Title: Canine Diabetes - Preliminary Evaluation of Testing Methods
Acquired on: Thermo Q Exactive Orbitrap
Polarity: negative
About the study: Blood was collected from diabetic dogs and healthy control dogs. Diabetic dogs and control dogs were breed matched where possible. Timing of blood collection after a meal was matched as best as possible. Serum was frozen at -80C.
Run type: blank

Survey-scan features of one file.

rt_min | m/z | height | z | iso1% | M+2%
0.75 | 178.997 | 5.3e4 | - | - | -
0.75 | 258.021 | 4.7e4 | - | - | -
0.75 | 158.991 | 4.2e4 | - | - | -
0.75 | 229.980 | 3.7e4 | - | - | -
0.75 | 278.016 | 3.6e4 | - | - | -
0.75 | 153.016 | 3.4e4 | - | - | -
0.75 | 243.990 | 3.3e4 | - | - | -
0.75 | 227.996 | 2.6e4 | - | - | -
0.75 | 213.018 | 1.3e5 | - | - | -
0.75 | 235.005 | 1.2e5 | - | - | -
0.75 | 234.009 | 1.1e5 | - | - | -
0.75 | 196.985 | 7.5e4 | - | - | -
0.75 | 248.987 | 5.9e4 | - | - | -
0.75 | 233.012 | 4.4e4 | - | - | -
0.75 | 194.989 | 3.9e4 | - | - | -
0.75 | 120.016 | 3.7e4 | - | - | -
0.75 | 258.971 | 3.7e4 | - | - | -
0.76 | 212.021 | 3.7e4 | - | - | -
0.76 | 218.976 | 2.5e4 | - | - | -
0.76 | 112.015 | 3.1e4 | - | - | -
0.77 | 215.995 | 9.6e4 | 1 | 19 | -
0.77 | 278.980 | 1.4e5 | - | - | -
0.78 | 231.978 | 1.2e5 | - | - | -
0.78 | 134.990 | 7.5e4 | - | - | -
0.78 | 170.974 | 6.0e4 | - | - | -
0.78 | 260.969 | 3.8e4 | - | - | -
0.78 | 133.994 | 3.4e4 | - | - | -
0.78 | 450.841 | 2.4e4 | - | - | -
0.79 | 258.915 | 4.4e4 | - | - | -
0.79 | 138.031 | 2.7e4 | - | - | -
0.79 | 277.984 | 3.6e4 | - | - | -
0.80 | 230.956 | 3.5e4 | - | - | -
0.80 | 210.972 | 2.6e4 | - | - | -
0.80 | 173.966 | 3.6e4 | - | - | -
0.80 | 191.946 | 3.7e4 | - | - | -
0.81 | 146.966 | 7.3e4 | - | - | -
0.81 | 255.822 | 5.7e4 | - | - | -
0.81 | 231.931 | 4.9e4 | - | - | -
0.81 | 129.976 | 4.7e4 | - | - | -
0.81 | 119.947 | 3.5e4 | - | - | -
0.83 | 90.980 | 2.5e4 | - | - | -
0.84 | 100.988 | 1.0e5 | - | - | -
0.85 | 440.885 | 2.9e4 | - | - | -
0.86 | 75.008 | 1.3e5 | - | - | -
0.86 | 324.900 | 2.4e4 | - | - | -
0.87 | 89.077 | 5.1e4 | - | - | -
0.88 | 242.906 | 2.7e4 | - | - | -
0.90 | 88.901 | 4.0e4 | - | - | -
0.91 | 100.988 | 1.1e5 | - | - | -
0.91 | 299.918 | 3.3e4 | - | - | -
0.91 | 257.819 | 5.8e4 | - | - | -
0.91 | 196.941 | 2.9e4 | - | - | -
0.92 | 144.923 | 9.4e4 | - | - | -
0.92 | 149.045 | 6.8e4 | - | - | -
0.93 | 343.994 | 5.3e4 | 1 | 36 | -
0.93 | 89.075 | 5.2e4 | - | - | -
0.93 | 88.899 | 5.9e4 | - | - | -
0.94 | 89.077 | 3.2e4 | - | - | -
0.95 | 100.988 | 1.1e5 | - | - | -
0.95 | 128.960 | 2.6e4 | - | - | -
0.96 | 89.075 | 7.2e4 | - | - | -
0.97 | 146.923 | 3.1e4 | - | - | -
0.98 | 100.988 | 9.7e4 | - | - | -
0.99 | 227.900 | 3.1e4 | - | - | -
1.00 | 100.988 | 1.1e5 | - | - | -
1.00 | 97.004 | 3.3e4 | - | - | -
1.01 | 320.886 | 3.8e4 | - | - | -
1.01 | 144.977 | 3.3e4 | - | - | -
1.03 | 100.988 | 1.2e5 | - | - | -
1.04 | 340.937 | 2.7e4 | - | - | -
1.04 | 88.899 | 4.9e4 | - | - | -
1.07 | 115.004 | 2.5e4 | - | - | -
1.07 | 229.963 | 2.5e4 | - | - | -
1.08 | 234.903 | 2.5e4 | - | - | -
1.10 | 89.075 | 7.3e4 | - | - | -
1.11 | 308.931 | 3.6e4 | - | - | -
1.12 | 100.988 | 1.2e5 | - | - | -
1.12 | 440.885 | 2.9e4 | - | - | -
1.13 | 89.077 | 3.4e4 | - | - | -
1.17 | 89.011 | 1.4e5 | - | - | -
1.17 | 89.075 | 1.0e5 | - | - | -
1.18 | 88.899 | 9.8e4 | - | - | -
1.18 | 318.870 | 2.6e4 | - | - | -
1.18 | 340.937 | 2.4e4 | - | - | -
1.18 | 116.035 | 2.4e4 | - | - | -
1.19 | 103.003 | 1.3e5 | - | - | -
1.19 | 201.015 | 2.8e4 | - | - | -
1.19 | 103.999 | 2.5e4 | - | - | -
1.21 | 218.982 | 3.8e4 | - | - | -
1.21 | 201.001 | 3.6e4 | - | - | -
1.22 | 157.012 | 8.1e4 | - | - | -
1.22 | 136.863 | 2.6e4 | - | - | -
1.23 | 88.901 | 9.4e4 | - | - | -
1.23 | 101.007 | 4.4e4 | - | - | -
1.23 | 130.015 | 1.5e5 | - | - | -
1.23 | 115.999 | 4.8e4 | - | - | -
1.23 | 226.978 | 4.7e4 | - | - | -
1.23 | 242.906 | 2.7e4 | - | - | -
1.23 | 199.981 | 2.6e4 | - | - | -
1.24 | 248.960 | 1.3e5 | - | - | -
1.24 | 310.932 | 3.8e4 | - | - | -
1.25 | 100.988 | 1.2e5 | - | - | -
1.25 | 146.010 | 5.1e4 | - | - | -
1.25 | 156.963 | 4.4e4 | - | - | -
1.25 | 127.999 | 3.8e4 | - | - | -
1.26 | 149.009 | 3.7e4 | - | - | -
1.26 | 99.020 | 3.6e4 | - | - | -
1.27 | 128.960 | 2.5e4 | - | - | -
1.28 | 150.983 | 3.5e4 | - | - | -
1.28 | 138.031 | 2.7e4 | - | - | -
1.29 | 141.031 | 2.9e4 | - | - | -
1.29 | 86.007 | 3.5e4 | - | - | -
1.31 | 196.941 | 2.6e4 | - | - | -
1.31 | 139.015 | 2.6e4 | - | - | -
1.31 | 231.955 | 4.1e4 | - | - | -
1.32 | 211.981 | 3.5e4 | - | - | -
1.34 | 186.917 | 2.4e4 | - | - | -
1.34 | 100.988 | 1.1e5 | - | - | -
1.34 | 178.977 | 9.4e4 | - | - | -
1.38 | 100.988 | 1.0e5 | - | - | -
1.39 | 89.075 | 7.1e4 | - | - | -
1.39 | 450.841 | 2.5e4 | - | - | -
1.40 | 230.898 | 2.6e4 | - | - | -
1.40 | 78.959 | 2.6e4 | - | - | -
1.40 | 206.973 | 4.8e4 | - | - | -
1.41 | 92.025 | 4.9e4 | - | - | -
1.41 | 260.897 | 3.2e4 | - | - | -
1.42 | 100.988 | 1.2e5 | - | - | -
1.42 | 231.895 | 4.5e4 | - | - | -
1.42 | 446.899 | 2.7e4 | - | - | -
1.43 | 228.941 | 2.8e4 | - | - | -
1.44 | 88.899 | 8.2e4 | - | - | -
1.45 | 226.928 | 2.9e4 | - | - | -
1.47 | 242.906 | 2.5e4 | - | - | -
1.47 | 346.887 | 2.7e4 | - | - | -
1.48 | 316.948 | 2.5e4 | - | - | -
1.50 | 89.075 | 8.2e4 | - | - | -
1.50 | 88.901 | 5.9e4 | - | - | -
1.50 | 92.025 | 4.5e4 | - | - | -
1.52 | 84.009 | 6.1e4 | - | - | -
1.52 | 100.988 | 1.1e5 | - | - | -
1.52 | 434.869 | 2.5e4 | - | - | -
1.55 | 346.888 | 2.8e4 | - | - | -
1.55 | 170.871 | 2.5e4 | - | - | -
1.55 | 89.077 | 5.2e4 | - | - | -
1.55 | 88.901 | 5.0e4 | - | - | -
1.56 | 91.026 | 2.6e4 | - | - | -
1.56 | 78.959 | 3.0e4 | - | - | -
1.57 | 92.007 | 1.6e5 | - | - | -
1.58 | 88.899 | 7.7e4 | - | - | -
1.59 | 205.840 | 2.5e4 | - | - | -
1.59 | 207.931 | 2.4e4 | - | - | -
1.60 | 100.988 | 1.3e5 | - | - | -
1.61 | 89.075 | 8.8e4 | - | - | -
1.63 | 199.805 | 2.7e4 | - | - | -
1.63 | 316.948 | 2.5e4 | - | - | -
1.64 | 144.992 | 2.5e4 | - | - | -
1.65 | 88.901 | 6.1e4 | - | - | -
1.65 | 89.076 | 5.4e4 | - | - | -
1.65 | 210.914 | 2.8e4 | - | - | -
1.66 | 114.984 | 2.4e4 | - | - | -
1.67 | 100.988 | 1.3e5 | - | - | -
1.67 | 141.030 | 2.4e4 | - | - | -
1.68 | 118.992 | 3.0e4 | - | - | -
1.71 | 88.899 | 1.1e5 | - | - | -
1.72 | 89.075 | 1.4e5 | - | - | -
1.72 | 89.077 | 7.4e4 | - | - | -
1.73 | 88.901 | 8.5e4 | - | - | -
1.73 | 186.917 | 2.8e4 | - | - | -
1.75 | 90.980 | 2.8e4 | - | - | -
1.75 | 446.899 | 2.6e4 | - | - | -
1.75 | 127.999 | 2.4e4 | - | - | -
1.76 | 434.870 | 2.5e4 | - | - | -
1.77 | 146.923 | 2.6e4 | - | - | -
1.79 | 211.981 | 2.9e4 | - | - | -
1.80 | 128.035 | 7.3e4 | - | - | -
1.82 | 230.907 | 2.6e4 | - | - | -
1.83 | 114.990 | 3.2e4 | - | - | -
1.83 | 115.004 | 2.5e4 | - | - | -
1.83 | 111.020 | 2.5e4 | - | - | -
1.84 | 89.075 | 1.1e5 | - | - | -
1.84 | 88.899 | 9.2e4 | - | - | -
1.84 | 88.901 | 6.9e4 | - | - | -
1.85 | 260.897 | 3.3e4 | - | - | -
1.85 | 310.917 | 2.7e4 | - | - | -
1.85 | 92.007 | 1.6e5 | - | - | -
1.86 | 100.988 | 1.2e5 | - | - | -
1.86 | 99.020 | 2.5e4 | - | - | -
1.87 | 160.918 | 6.7e4 | - | - | -
1.87 | 244.928 | 3.2e4 | - | - | -
1.90 | 100.988 | 1.5e5 | - | - | -
1.90 | 191.020 | 7.0e4 | - | - | -
1.91 | 204.957 | 2.7e4 | - | - | -
1.92 | 440.885 | 2.7e4 | - | - | -
1.93 | 222.936 | 1.1e5 | - | - | -
1.94 | 88.899 | 1.3e5 | - | - | -
1.95 | 89.075 | 1.6e5 | - | - | -
1.95 | 100.988 | 1.3e5 | - | - | -
1.95 | 89.077 | 6.1e4 | - | - | -
1.95 | 229.963 | 2.9e4 | - | - | -
1.95 | 88.901 | 7.7e4 | - | - | -
1.96 | 524.863 | 2.7e4 | - | - | -
1.97 | 208.937 | 5.3e4 | - | - | -
1.98 | 110.025 | 2.7e4 | - | - | -
1.99 | 98.956 | 2.4e4 | - | - | -
1.99 | 136.863 | 2.6e4 | - | - | -
2.00 | 100.988 | 1.3e5 | - | - | -
2.02 | 252.907 | 3.5e4 | - | - | -
2.02 | 313.946 | 3.2e4 | - | - | -
2.04 | 164.947 | 2.8e4 | - | - | -
2.07 | 88.899 | 1.1e5 | - | - | -
2.07 | 89.075 | 1.5e5 | - | - | -
2.08 | 89.077 | 7.7e4 | - | - | -
2.08 | 299.918 | 3.2e4 | - | - | -
2.11 | 227.900 | 2.8e4 | - | - | -
2.11 | 88.901 | 7.7e4 | - | - | -
2.13 | 127.999 | 2.5e4 | - | - | -
2.13 | 323.900 | 2.5e4 | - | - | -
2.14 | 308.930 | 3.0e4 | - | - | -
2.14 | 146.009 | 3.0e4 | - | - | -
2.15 | 88.900 | 8.8e4 | - | - | -
2.15 | 89.077 | 6.8e4 | - | - | -
2.17 | 114.990 | 2.8e4 | - | - | -
2.18 | 334.877 | 2.4e4 | - | - | -
2.18 | 252.983 | 2.6e4 | - | - | -
2.19 | 180.881 | 3.1e4 | - | - | -
2.20 | 210.914 | 2.5e4 | - | - | -
2.20 | 199.805 | 2.4e4 | - | - | -
2.20 | 89.075 | 9.7e4 | - | - | -
2.21 | 100.988 | 1.4e5 | - | - | -
2.22 | 88.899 | 9.0e4 | - | - | -
2.22 | 242.906 | 2.4e4 | - | - | -
2.22 | 229.916 | 2.9e4 | - | - | -
2.23 | 227.900 | 3.1e4 | - | - | -
2.23 | 88.901 | 1.1e5 | - | - | -
2.25 | 324.900 | 2.6e4 | - | - | -
2.25 | 117.019 | 7.3e4 | - | - | -
2.26 | 144.992 | 3.1e4 | - | - | -
2.27 | 88.901 | 5.4e4 | - | - | -
2.28 | 323.900 | 2.6e4 | - | - | -
2.28 | 244.929 | 3.1e4 | - | - | -
2.29 | 103.040 | 5.1e4 | - | - | -
2.30 | 310.917 | 2.9e4 | - | - | -
2.30 | 99.008 | 2.9e4 | - | - | -
2.30 | 316.948 | 2.6e4 | - | - | -
2.30 | 242.906 | 2.9e4 | - | - | -
2.32 | 434.870 | 2.5e4 | - | - | -
2.36 | 196.941 | 2.5e4 | - | - | -
2.37 | 89.075 | 1.5e5 | - | - | -
2.37 | 88.899 | 1.4e5 | - | - | -
2.37 | 88.901 | 1.4e5 | - | - | -
2.37 | 89.077 | 1.1e5 | - | - | -
2.39 | 78.959 | 2.4e4 | - | - | -
2.42 | 89.075 | 1.3e5 | - | - | -
2.42 | 434.869 | 2.4e4 | - | - | -
2.44 | 334.877 | 2.5e4 | - | - | -
2.46 | 150.983 | 3.2e4 | - | - | -
2.46 | 242.906 | 2.7e4 | - | - | -
2.47 | 266.945 | 3.1e4 | - | - | -
2.48 | 226.928 | 3.2e4 | - | - | -
2.49 | 88.901 | 6.2e4 | - | - | -
2.50 | 440.885 | 2.6e4 | - | - | -
2.53 | 110.025 | 2.5e4 | - | - | -
2.54 | 244.928 | 2.9e4 | - | - | -
2.54 | 207.051 | 2.6e4 | - | - | -
2.55 | 120.002 | 3.4e4 | - | - | -
2.56 | 90.981 | 2.6e4 | - | - | -
2.57 | 100.988 | 1.5e5 | - | - | -
2.57 | 211.981 | 2.8e4 | - | - | -
2.59 | 320.886 | 3.2e4 | - | - | -
2.60 | 115.040 | 2.9e4 | - | - | -
2.61 | 89.077 | 4.1e4 | - | - | -
2.62 | 88.901 | 1.1e5 | - | - | -
2.62 | 149.009 | 3.0e4 | - | - | -
2.64 | 89.075 | 1.5e5 | - | - | -
2.64 | 100.988 | 1.3e5 | - | - | -
2.65 | 88.899 | 1.2e5 | - | - | -
2.66 | 226.928 | 3.1e4 | - | - | -
2.67 | 114.990 | 2.6e4 | - | - | -
2.68 | 100.988 | 1.5e5 | - | - | -
2.70 | 244.928 | 3.1e4 | - | - | -
2.70 | 195.811 | 3.6e4 | - | - | -
2.71 | 419.906 | 3.1e4 | - | - | -
2.71 | 334.877 | 2.7e4 | - | - | -
2.72 | 118.966 | 3.1e4 | - | - | -
2.75 | 117.019 | 3.8e4 | - | - | -
2.77 | 316.948 | 2.6e4 | - | - | -
2.78 | 89.075 | 1.5e5 | - | - | -
2.78 | 88.899 | 1.1e5 | - | - | -
2.78 | 88.901 | 1.2e5 | - | - | -
2.83 | 89.075 | 9.3e4 | - | - | -
2.83 | 252.984 | 3.0e4 | - | - | -
2.84 | 88.901 | 5.5e4 | - | - | -
2.84 | 91.026 | 2.7e4 | - | - | -
2.85 | 204.957 | 2.7e4 | - | - | -
2.86 | 89.075 | 1.3e5 | - | - | -
2.87 | 88.899 | 1.1e5 | - | - | -
2.87 | 240.911 | 1.0e5 | - | - | -
2.87 | 89.077 | 8.0e4 | - | - | -
2.90 | 100.988 | 1.5e5 | - | - | -
2.90 | 346.887 | 2.6e4 | - | - | -
2.91 | 88.900 | 7.6e4 | - | - | -
2.92 | 89.075 | 9.0e4 | - | - | -
2.92 | 88.899 | 6.3e4 | - | - | -
2.92 | 299.917 | 3.3e4 | - | - | -
2.94 | 231.955 | 3.1e4 | - | - | -
2.94 | 120.002 | 3.6e4 | - | - | -
2.94 | 146.009 | 2.8e4 | - | - | -
2.96 | 100.988 | 1.3e5 | - | - | -
2.99 | 89.076 | 5.3e4 | - | - | -
2.99 | 188.933 | 2.5e4 | - | - | -
3.00 | 100.988 | 1.5e5 | - | - | -
3.00 | 238.892 | 2.9e4 | - | - | -
3.01 | 91.026 | 2.5e4 | - | - | -
3.01 | 233.905 | 2.5e4 | - | - | -
3.02 | 227.900 | 3.1e4 | - | - | -
3.03 | 440.885 | 2.8e4 | - | - | -
3.03 | 90.980 | 2.7e4 | - | - | -
3.04 | 89.075 | 1.2e5 | - | - | -
3.04 | 88.900 | 1.0e5 | - | - | -
3.04 | 89.077 | 6.6e4 | - | - | -
3.06 | 313.946 | 3.2e4 | - | - | -
3.06 | 89.075 | 9.6e4 | - | - | -
3.07 | 89.076 | 8.1e4 | - | - | -
3.07 | 118.966 | 2.5e4 | - | - | -
3.08 | 97.004 | 2.5e4 | - | - | -
3.08 | 118.992 | 2.4e4 | - | - | -
3.09 | 92.007 | 1.6e5 | - | - | -
3.09 | 205.840 | 2.5e4 | - | - | -
3.12 | 89.075 | 8.5e4 | - | - | -
3.12 | 524.863 | 2.9e4 | - | - | -
3.12 | 78.959 | 2.4e4 | - | - | -
3.13 | 252.907 | 3.8e4 | - | - | -
3.13 | 244.928 | 3.0e4 | - | - | -
3.13 | 207.051 | 2.6e4 | - | - | -
3.13 | 334.877 | 2.6e4 | - | - | -
3.13 | 118.987 | 8.1e4 | - | - | -
3.13 | 116.035 | 2.5e4 | - | - | -
3.14 | 128.960 | 2.5e4 | - | - | -
3.14 | 170.921 | 2.4e4 | - | - | -
3.15 | 290.933 | 2.8e4 | - | - | -
3.15 | 310.918 | 2.8e4 | - | - | -
3.16 | 204.957 | 2.5e4 | - | - | -
3.16 | 88.899 | 1.2e5 | - | - | -
3.16 | 313.946 | 3.2e4 | - | - | -
3.17 | 88.901 | 1.0e5 | - | - | -
3.18 | 229.963 | 3.6e4 | - | - | -
3.20 | 226.928 | 2.8e4 | - | - | -
3.20 | 320.886 | 2.7e4 | - | - | -
3.20 | 227.900 | 3.2e4 | - | - | -
3.20 | 197.940 | 2.7e4 | - | - | -
3.24 | 99.008 | 2.9e4 | - | - | -
3.24 | 89.075 | 1.0e5 | - | - | -
3.27 | 150.963 | 1.0e5 | - | - | -
3.27 | 242.906 | 2.5e4 | - | - | -
3.27 | 210.914 | 2.6e4 | - | - | -
3.28 | 128.035 | 3.3e4 | - | - | -
3.29 | 219.949 | 3.5e4 | - | - | -
3.30 | 78.959 | 2.6e4 | - | - | -
3.31 | 244.929 | 3.3e4 | - | - | -
3.31 | 89.010 | 1.6e5 | - | - | -
3.31 | 207.051 | 2.4e4 | - | - | -
3.32 | 88.899 | 1.4e5 | - | - | -
3.32 | 100.988 | 1.4e5 | - | - | -
3.33 | 88.901 | 1.1e5 | - | - | -
3.33 | 89.077 | 1.0e5 | - | - | -
3.34 | 334.877 | 2.7e4 | - | - | -
3.34 | 114.990 | 2.9e4 | - | - | -
3.35 | 226.928 | 2.4e4 | - | - | -
3.35 | 91.026 | 2.5e4 | - | - | -
3.37 | 524.863 | 2.9e4 | - | - | -
3.37 | 320.886 | 2.7e4 | - | - | -
3.37 | 92.007 | 1.6e5 | - | - | -
3.38 | 100.988 | 1.4e5 | - | - | -
3.38 | 188.933 | 2.4e4 | - | - | -
3.38 | 89.075 | 7.2e4 | - | - | -
3.41 | 100.988 | 1.5e5 | - | - | -
3.42 | 152.959 | 4.2e4 | - | - | -
3.44 | 89.075 | 1.1e5 | - | - | -
3.44 | 88.901 | 6.5e4 | - | - | -
3.45 | 146.009 | 2.6e4 | - | - | -
3.45 | 260.897 | 2.9e4 | - | - | -
3.46 | 440.886 | 2.8e4 | - | - | -
3.47 | 202.969 | 7.3e4 | - | - | -
3.47 | 252.984 | 2.5e4 | - | - | -
3.49 | 118.992 | 3.1e4 | - | - | -
3.51 | 113.024 | 3.0e4 | - | - | -
3.51 | 270.994 | 2.9e4 | - | - | -
3.53 | 144.992 | 2.9e4 | - | - | -
3.55 | 320.886 | 2.8e4 | - | - | -
3.55 | 112.004 | 3.0e4 | - | - | -
3.56 | 196.921 | 1.1e5 | - | - | -
3.58 | 88.899 | 1.3e5 | - | - | -
3.59 | 100.988 | 1.4e5 | - | - | -
3.59 | 90.980 | 2.6e4 | - | - | -
3.59 | 88.901 | 9.6e4 | - | - | -
3.60 | 180.999 | 4.7e4 | - | - | -
3.62 | 89.075 | 1.3e5 | - | - | -
3.62 | 144.992 | 2.4e4 | - | - | -
3.63 | 89.077 | 6.1e4 | - | - | -
